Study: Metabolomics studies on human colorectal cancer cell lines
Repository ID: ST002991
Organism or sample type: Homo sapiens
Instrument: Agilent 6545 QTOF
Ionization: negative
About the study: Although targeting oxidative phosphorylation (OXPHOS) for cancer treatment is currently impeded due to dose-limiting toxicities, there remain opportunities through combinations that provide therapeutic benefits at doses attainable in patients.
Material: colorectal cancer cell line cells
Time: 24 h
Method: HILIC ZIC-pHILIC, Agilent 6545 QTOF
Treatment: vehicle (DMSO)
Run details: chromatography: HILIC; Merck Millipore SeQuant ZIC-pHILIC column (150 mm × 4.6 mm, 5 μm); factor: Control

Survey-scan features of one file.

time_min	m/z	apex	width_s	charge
7.19	157.051	2.9e3	3	-
7.19	344.150	2.8e3	4	-
7.19	241.144	2.8e3	5	-
7.19	143.070	2.6e3	3	-
7.19	397.196	2.6e3	3	-
7.19	223.109	2.5e3	3	-
7.19	243.123	2.4e3	4	-
7.19	271.079	2.3e3	3	-
7.19	267.179	2.1e3	7	-
7.20	178.066	9.4e3	3	-
7.20	694.341	9.1e3	4	1
7.20	1030.352	7.3e3	4	1
7.20	394.162	7.3e3	4	-
7.20	133.087	7.2e3	3	-
7.20	211.098	7.2e3	5	-
7.20	131.034	5.9e3	3	-
7.20	849.266	5.9e3	3	1
7.20	245.122	5.9e3	4	-
7.20	129.055	5.5e3	5	-
7.20	188.092	5.3e3	3	-
7.20	173.046	4.9e3	4	-
7.20	158.082	4.7e3	3	-
7.20	309.101	4.3e3	3	-
7.20	333.101	4.3e3	3	-
7.20	144.045	3.9e3	5	-
7.20	199.060	3.8e3	3	-
7.20	233.103	3.8e3	3	-
7.20	203.092	3.7e3	4	-
7.20	200.129	3.7e3	3	-
7.20	300.143	3.6e3	4	-
7.20	514.672	3.4e3	5	-
7.20	133.101	3.4e3	3	-
7.20	261.131	3.4e3	5	-
7.20	1002.319	3.3e3	5	-
7.20	129.069	3.2e3	4	-
7.20	265.118	3.2e3	7	-
7.20	87.008	3.2e3	20	-
7.20	259.118	3.1e3	4	-
7.20	131.049	2.9e3	3	-
7.20	1052.335	2.9e3	5	-
7.20	189.076	2.8e3	5	-
7.20	229.069	2.7e3	4	-
7.20	1004.334	2.7e3	4	-
7.20	142.051	2.6e3	3	-
7.20	239.092	2.6e3	5	-
7.20	273.095	2.5e3	3	-
7.20	96.960	2.5e3	5	-
7.20	158.098	2.5e3	3	-
7.20	113.061	2.5e3	12	-
7.20	89.025	2.5e3	3	-
7.20	296.081	2.2e3	3	-
7.20	87.020	2.1e3	5	-
7.20	175.097	2.1e3	3	-
7.21	124.992	9.8e3	4	-
7.21	125.005	4.9e3	3	-
7.21	211.115	3.7e3	5	-
7.21	129.092	3.5e3	4	-
7.23	565.263	3.3e3	5	-
7.24	251.104	6.3e3	15	-
7.24	251.123	4.2e3	14	-
7.24	252.105	2.2e3	7	-
7.28	189.030	2.3e3	7	-
7.33	154.037	2.2e3	20	-
7.35	352.097	4.0e3	8	-
7.35	248.043	3.3e3	9	-
7.35	163.988	2.2e3	85	-
7.37	220.936	2.5e3	109	-
7.38	379.929	2.6e3	5	-
7.38	436.110	2.5e3	8	-
7.39	96.978	2.3e3	22	-
7.42	248.023	4.7e3	22	-
7.43	434.122	2.2e3	7	-
7.43	189.035	2.2e3	11	-
7.44	101.073	2.3e3	18	-
7.45	255.107	3.3e3	28	-
7.45	293.196	2.2e3	23	-
7.47	418.099	4.5e3	12	-
7.47	258.941	2.6e3	22	-
7.49	60.993	3.9e3	21	-
7.50	352.098	4.8e3	7	-
7.52	255.087	6.0e3	29	-
7.52	339.221	2.1e3	16	-
7.54	250.976	2.9e3	34	-
7.54	373.087	2.9e3	7	-
7.56	283.283	2.6e3	41	-
7.63	325.204	4.4e3	19	-
7.65	188.051	3.9e3	47	-
7.67	80.965	3.5e3	16	-
7.67	255.252	2.5e3	22	-
7.68	192.086	3.1e3	23	-
7.68	189.037	2.3e3	11	-
7.69	373.104	2.3e3	41	-
7.70	134.006	8.8e3	20	-
7.71	560.899	8.6e3	4	-
7.71	188.035	7.1e3	50	-
7.73	191.099	9.8e3	28	-
7.73	418.099	5.2e3	8	-
7.73	177.038	3.2e3	24	-
7.74	120.053	6.2e3	16	-
7.74	603.987	2.7e3	8	-
